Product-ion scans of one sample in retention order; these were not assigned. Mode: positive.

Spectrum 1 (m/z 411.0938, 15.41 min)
{"moz": [411.094], "intensity": [999]}

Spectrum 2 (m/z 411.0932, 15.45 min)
{"moz": [411.094], "intensity": [999]}

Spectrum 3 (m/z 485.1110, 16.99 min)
{"moz": [485.113, 225.061], "intensity": [999, 12]}

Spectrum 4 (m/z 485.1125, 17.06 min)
{"moz": [485.113, 225.061], "intensity": [999, 13]}

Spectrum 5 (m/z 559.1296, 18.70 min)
{"moz": [559.132, 73.047, 374.102, 373.100, 225.061, 223.065, 372.102, 357.069, 358.071, 371.101, 224.063, 287.009, 356.073], "intensity": [999, 18, 17, 15, 15, 15, 13, 10, 9, 8, 8, 7, 7]}

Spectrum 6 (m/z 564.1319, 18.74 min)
{"moz": [562.130, 561.130, 564.124], "intensity": [999, 502, 148]}

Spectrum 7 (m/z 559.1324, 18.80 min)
{"moz": [559.131, 223.064, 225.061, 374.100, 373.097], "intensity": [999, 23, 19, 18, 16]}

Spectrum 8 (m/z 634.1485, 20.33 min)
{"moz": [634.150, 373.100, 73.046, 357.066, 374.100, 375.099, 225.060, 372.102, 223.064, 224.064, 358.064, 449.120, 448.120, 371.101, 359.066, 356.072, 301.063, 355.070, 91.058, 149.046, 283.047, 268.994], "intensity": [999, 27, 25, 25, 25, 18, 18, 17, 16, 15, 14, 14, 11, 10, 10, 10, 10, 9, 9, 8, 8, 8]}

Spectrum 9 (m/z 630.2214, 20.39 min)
{"moz": [371.101, 73.047, 223.064, 355.070, 372.102, 445.119, 285.009, 373.099, 281.051, 356.070, 299.061, 357.068, 297.083, 267.000, 91.057, 225.043, 447.122, 149.045, 446.122, 359.027, 374.098, 224.065, 282.053, 341.021, 283.049, 301.058, 167.056, 207.032, 225.062, 300.062, 429.089], "intensity": [999, 739, 656, 567, 341, 333, 252, 250, 206, 199, 191, 175, 165, 158, 149, 142, 123, 119, 107, 106, 105, 95, 68, 67, 66, 65, 65, 64, 63, 63, 61]}

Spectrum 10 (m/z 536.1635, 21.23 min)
{"moz": [299.062, 281.051, 73.047, 503.108, 149.045, 147.066, 504.107, 519.139, 536.165, 167.056, 91.057, 300.064, 282.052, 344.976, 415.035, 505.105, 520.136, 326.965, 521.136, 359.029, 221.084, 301.061, 283.048, 506.109, 225.043, 150.045, 239.094, 522.131, 416.038, 469.327, 341.021], "intensity": [999, 721, 649, 604, 494, 336, 330, 298, 287, 284, 233, 213, 201, 173, 162, 160, 150, 135, 131, 129, 108, 100, 83, 77, 73, 72, 67, 67, 66, 58, 53]}

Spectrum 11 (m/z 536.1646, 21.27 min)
{"moz": [299.061, 503.107, 73.047, 281.051, 149.045, 147.066, 519.140, 504.109, 167.055, 536.164, 505.106, 415.036, 300.062, 520.139, 91.057, 282.052, 344.976, 326.965, 521.141, 301.058, 225.043, 239.095, 506.106, 221.085, 359.027, 416.037, 150.046, 283.048, 223.063, 151.042, 207.032, 341.016, 417.033, 148.066, 345.975, 327.970], "intensity": [999, 950, 886, 861, 725, 495, 470, 410, 351, 320, 273, 269, 228, 226, 207, 188, 181, 163, 157, 134, 129, 109, 107, 105, 98, 97, 93, 87, 74, 66, 61, 58, 54, 48, 45, 44]}

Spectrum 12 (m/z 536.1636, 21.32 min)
{"moz": [503.107, 299.062, 281.051, 149.045, 73.047, 519.138, 147.066, 504.107, 536.166, 505.106, 167.055, 282.052, 415.036, 520.140, 300.062, 91.057, 521.137, 344.976, 326.966, 221.084, 283.050, 301.060, 225.044, 359.028, 341.017, 239.094, 223.063, 150.046, 416.036, 506.108, 148.065, 417.033, 522.134, 151.041, 207.031, 265.022], "intensity": [999, 969, 941, 822, 802, 549, 524, 430, 371, 345, 248, 244, 241, 234, 204, 204, 189, 159, 158, 137, 127, 120, 105, 102, 96, 96, 90, 89, 88, 83, 76, 71, 58, 54, 53, 45]}

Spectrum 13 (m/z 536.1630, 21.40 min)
{"moz": [281.051, 299.062, 149.045, 73.047, 503.107, 147.066, 519.139, 504.108, 536.165, 167.056, 282.051, 505.106, 415.037, 300.063, 91.058, 520.140, 521.137, 344.977, 326.966, 301.060, 221.084, 283.048, 359.028, 416.036, 341.018, 223.063, 225.044, 239.095, 150.046, 506.106, 207.032, 148.066, 417.036, 345.977, 151.042, 522.137], "intensity": [999, 928, 825, 771, 766, 560, 487, 377, 308, 296, 244, 243, 239, 225, 198, 184, 152, 150, 143, 142, 131, 130, 111, 102, 101, 97, 97, 92, 88, 85, 84, 68, 54, 52, 51, 47]}

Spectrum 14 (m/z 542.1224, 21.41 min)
{"moz": [542.122, 507.104, 73.047, 301.060, 506.106, 523.137, 283.049, 540.163, 302.061, 149.045, 303.055, 508.102, 151.042, 300.064, 282.052], "intensity": [999, 345, 306, 263, 209, 201, 182, 158, 142, 127, 117, 107, 102, 92, 90]}

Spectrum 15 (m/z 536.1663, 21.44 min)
{"moz": [281.051, 299.062, 73.047, 503.108, 149.045, 147.066, 519.139, 504.110, 536.165, 167.056, 505.107, 415.037, 282.052, 520.141, 300.063, 91.058, 344.976, 283.049, 326.967, 521.136, 221.085, 301.060, 341.017, 225.044, 239.095, 223.064, 359.029, 150.046, 416.038, 506.106, 207.032, 148.067, 417.038, 345.977, 327.967, 297.083], "intensity": [999, 927, 848, 831, 816, 609, 525, 344, 342, 285, 251, 220, 218, 206, 191, 185, 167, 158, 158, 136, 120, 117, 100, 99, 96, 95, 94, 93, 86, 83, 80, 67, 58, 55, 48, 47]}

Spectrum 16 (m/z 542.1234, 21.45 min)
{"moz": [542.122, 507.107, 301.060, 73.046, 283.048, 506.105, 523.138, 151.042, 540.165, 508.105, 302.059, 539.162, 284.049, 524.139, 64.977, 299.061, 169.053, 285.048], "intensity": [999, 278, 178, 176, 139, 125, 121, 116, 109, 108, 100, 93, 86, 85, 84, 82, 81, 73]}

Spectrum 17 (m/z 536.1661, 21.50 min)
{"moz": [299.061, 281.051, 73.047, 149.045, 503.108, 147.066, 519.139, 504.108, 536.165, 167.056, 415.036, 505.107, 282.052, 300.063, 91.057, 520.139, 326.966, 344.978, 221.085, 521.136, 283.048, 301.059, 223.064, 239.095, 225.043, 359.029, 150.045, 341.018, 416.037, 506.106, 148.066, 345.977, 74.046, 207.032, 417.035, 297.082], "intensity": [999, 958, 932, 830, 819, 582, 447, 415, 350, 290, 282, 252, 229, 227, 220, 209, 162, 154, 152, 147, 143, 134, 110, 104, 99, 98, 98, 87, 85, 75, 73, 61, 61, 58, 56, 43]}

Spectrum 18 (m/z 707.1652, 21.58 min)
{"moz": [707.169, 357.068, 73.047, 373.100, 223.063, 447.119, 355.070, 372.103, 431.090, 371.100, 225.060, 358.069, 374.100, 224.066, 356.073, 281.051, 446.121, 91.057, 448.119, 705.214, 299.073, 361.024, 283.049, 359.030, 341.017, 432.089, 149.045, 300.065, 167.054, 343.016, 445.121, 360.030, 282.052, 301.059, 359.066, 298.085], "intensity": [999, 44, 43, 29, 28, 26, 24, 24, 23, 22, 20, 20, 18, 17, 16, 15, 15, 13, 13, 11, 11, 11, 10, 10, 9, 9, 9, 9, 9, 9, 9, 9, 8, 8, 7, 7]}

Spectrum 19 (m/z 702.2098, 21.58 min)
{"moz": [355.069, 371.101, 223.064, 445.120, 73.047, 356.070, 429.088, 372.102, 359.028, 299.062, 446.120, 281.051, 341.018, 297.083, 357.068, 373.100, 149.045, 447.118, 285.010, 266.999, 430.089, 224.065, 702.212, 167.056, 225.043, 91.058, 431.086, 360.029, 147.066, 342.018, 300.063, 282.053, 519.138, 667.175, 298.084, 207.032], "intensity": [999, 942, 659, 625, 566, 344, 336, 334, 322, 298, 244, 244, 235, 212, 196, 195, 169, 168, 159, 158, 123, 122, 120, 117, 115, 103, 87, 85, 71, 71, 71, 67, 66, 52, 52, 51]}

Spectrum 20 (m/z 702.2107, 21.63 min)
{"moz": [355.070, 371.101, 223.064, 445.120, 73.046, 429.089, 356.071, 372.102, 446.121, 281.051, 299.062, 359.029, 341.018, 702.213, 357.069, 297.082, 149.045, 285.010, 373.099, 266.999, 167.056, 447.119, 430.091, 224.065, 91.057, 225.043, 300.062, 431.088, 360.028, 207.032, 147.065, 342.018, 519.139, 667.177, 282.053, 225.062], "intensity": [999, 855, 699, 641, 545, 310, 297, 286, 284, 267, 264, 251, 232, 193, 178, 175, 173, 163, 155, 152, 146, 146, 134, 125, 123, 104, 86, 84, 83, 80, 79, 78, 75, 69, 65, 58]}

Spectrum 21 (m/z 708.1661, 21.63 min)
{"moz": [708.170, 373.099, 358.068, 73.047, 357.067, 374.100, 225.062, 223.065, 448.117, 372.101, 447.119, 371.101, 356.072, 375.099, 432.090, 431.089, 449.117, 283.049, 149.046, 359.066, 224.065, 343.017, 706.209, 433.089, 301.060, 361.029, 355.070, 430.091, 446.121, 705.208, 91.058, 75.044, 299.081, 74.048, 147.065, 226.063], "intensity": [999, 37, 35, 34, 28, 26, 25, 24, 19, 18, 17, 16, 16, 16, 13, 13, 13, 12, 12, 12, 11, 11, 10, 10, 10, 10, 9, 9, 9, 8, 8, 8, 8, 7, 7, 7]}

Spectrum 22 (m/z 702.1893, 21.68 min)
{"moz": [355.070, 371.101, 445.120, 223.064, 73.047, 429.089, 372.102, 446.120, 299.062, 356.071, 359.028, 281.051, 341.017, 297.082, 447.119, 357.068, 373.100, 430.090, 149.045, 285.009, 266.999, 91.058, 224.065, 167.056, 225.043, 360.028, 147.065, 431.087, 282.050, 300.063, 519.141, 667.178, 342.020, 207.032, 225.060, 374.096], "intensity": [999, 963, 644, 625, 543, 370, 361, 289, 279, 277, 274, 245, 215, 202, 198, 187, 166, 161, 160, 160, 151, 134, 121, 108, 107, 80, 78, 78, 76, 75, 71, 67, 62, 61, 61, 60]}

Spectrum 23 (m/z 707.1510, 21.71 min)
{"moz": [447.117, 357.071, 373.103, 73.047, 372.106], "intensity": [999, 842, 757, 717, 605]}

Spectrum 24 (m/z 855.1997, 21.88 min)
{"moz": [855.206, 355.071, 357.068, 356.071, 853.247, 852.246, 373.100, 372.101, 371.102, 431.088, 447.120, 445.121, 299.064, 223.064, 441.298, 430.088, 446.119, 429.091, 281.053, 361.029, 817.212, 358.070, 359.027, 374.102, 73.046, 448.120], "intensity": [999, 93, 91, 82, 74, 74, 62, 54, 52, 32, 31, 31, 29, 28, 27, 26, 26, 24, 24, 24, 23, 23, 22, 21, 20, 19]}

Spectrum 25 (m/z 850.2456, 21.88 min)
{"moz": [355.070, 371.101, 356.071, 850.248, 445.120, 429.090, 223.064, 372.103, 357.068, 299.061, 373.100, 341.017, 281.051, 359.029, 297.082, 446.123, 73.047, 815.210, 447.121, 430.089, 817.210, 816.207, 285.010, 431.088, 503.109, 519.143, 149.045, 282.054, 358.068, 298.083, 577.124, 360.029, 239.096, 266.998, 342.019, 167.056], "intensity": [999, 684, 341, 302, 300, 269, 246, 235, 194, 170, 162, 153, 150, 150, 124, 119, 110, 81, 79, 79, 70, 69, 65, 63, 62, 61, 52, 52, 51, 49, 47, 44, 44, 44, 44, 43]}

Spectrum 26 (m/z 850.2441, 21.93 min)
{"moz": [355.070, 371.100, 850.249, 356.071, 445.119, 429.087, 372.101, 223.064, 359.029, 299.061, 357.068, 281.051, 341.018, 73.047, 297.082, 373.099, 430.090, 446.121, 815.212, 149.045, 431.088, 816.215, 447.119, 267.000, 519.141, 285.010, 415.037, 817.207, 503.107, 360.027, 167.056, 342.018, 282.053, 225.043, 577.123, 224.064], "intensity": [999, 757, 408, 337, 329, 303, 242, 229, 209, 207, 172, 162, 160, 145, 135, 135, 131, 129, 115, 100, 89, 80, 78, 76, 74, 67, 60, 59, 59, 54, 53, 49, 48, 44, 41, 39]}

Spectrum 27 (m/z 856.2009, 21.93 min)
{"moz": [856.206, 357.068, 355.071, 356.072, 853.248, 854.251, 374.098, 431.088, 373.100, 223.066, 372.100, 447.117, 371.101, 358.070, 359.064, 448.119, 73.047, 441.298], "intensity": [999, 55, 48, 46, 39, 31, 29, 26, 26, 23, 23, 23, 22, 21, 19, 19, 17, 17]}

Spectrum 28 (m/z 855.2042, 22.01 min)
{"moz": [855.205, 357.068, 355.071, 356.072, 373.099, 852.251, 371.101, 853.242, 372.102, 223.064, 447.119, 431.088, 73.047, 358.069, 446.121, 445.119, 430.090, 817.212, 429.091, 225.060, 281.051, 448.121, 374.099, 224.065, 818.215, 341.018, 359.029, 360.030, 299.062, 343.016, 283.049, 361.027, 299.080, 147.067, 297.082, 301.060], "intensity": [999, 99, 80, 65, 64, 61, 60, 51, 44, 42, 42, 33, 29, 28, 27, 24, 22, 20, 20, 19, 18, 18, 18, 18, 17, 17, 17, 16, 15, 15, 15, 14, 13, 13, 12, 12]}

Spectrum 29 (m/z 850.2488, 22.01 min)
{"moz": [355.070, 371.101, 445.120, 850.249, 356.071, 429.089, 223.064, 372.102, 359.029, 357.068, 281.052, 73.047, 299.062, 341.018, 446.120, 373.100, 297.082, 149.045, 430.090, 447.118, 815.217, 503.106, 519.140, 431.087, 266.999, 817.212, 167.056, 816.210, 285.009, 360.029, 577.125, 373.081, 224.064, 147.065, 282.052, 300.063], "intensity": [999, 636, 325, 318, 305, 282, 236, 225, 202, 180, 174, 168, 168, 150, 142, 141, 123, 112, 108, 87, 76, 73, 72, 69, 68, 62, 60, 58, 57, 55, 55, 49, 46, 46, 46, 44]}

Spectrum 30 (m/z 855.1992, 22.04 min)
{"moz": [855.203, 355.070, 357.067, 356.069, 852.248, 371.101, 373.100, 853.247, 223.063, 372.102, 73.047, 447.118, 358.068, 431.087, 281.052, 445.122, 429.090, 446.121, 343.017, 374.099, 817.213, 299.064, 448.116, 225.061, 341.017, 430.088, 300.063, 282.052, 342.017, 301.060, 818.213, 361.025, 297.083, 359.027, 360.029, 432.087], "intensity": [999, 92, 85, 79, 76, 62, 61, 56, 51, 47, 43, 39, 35, 31, 31, 31, 30, 28, 25, 23, 21, 21, 19, 18, 18, 17, 16, 15, 15, 14, 14, 14, 14, 13, 12, 12]}

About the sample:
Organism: Homo sapiens
MS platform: impact II
Method: reversed-phase, positive mode
Material: urine
Dose: Low concentration
Title: MetaboLights MTBLS1572 - GNPS Comparison of Full-Scan, Data-Dependent, and Data-Independent Acquisition Modes in Liquid Chromatography-Mass Spectrometry Based Untargeted Metabolomics.
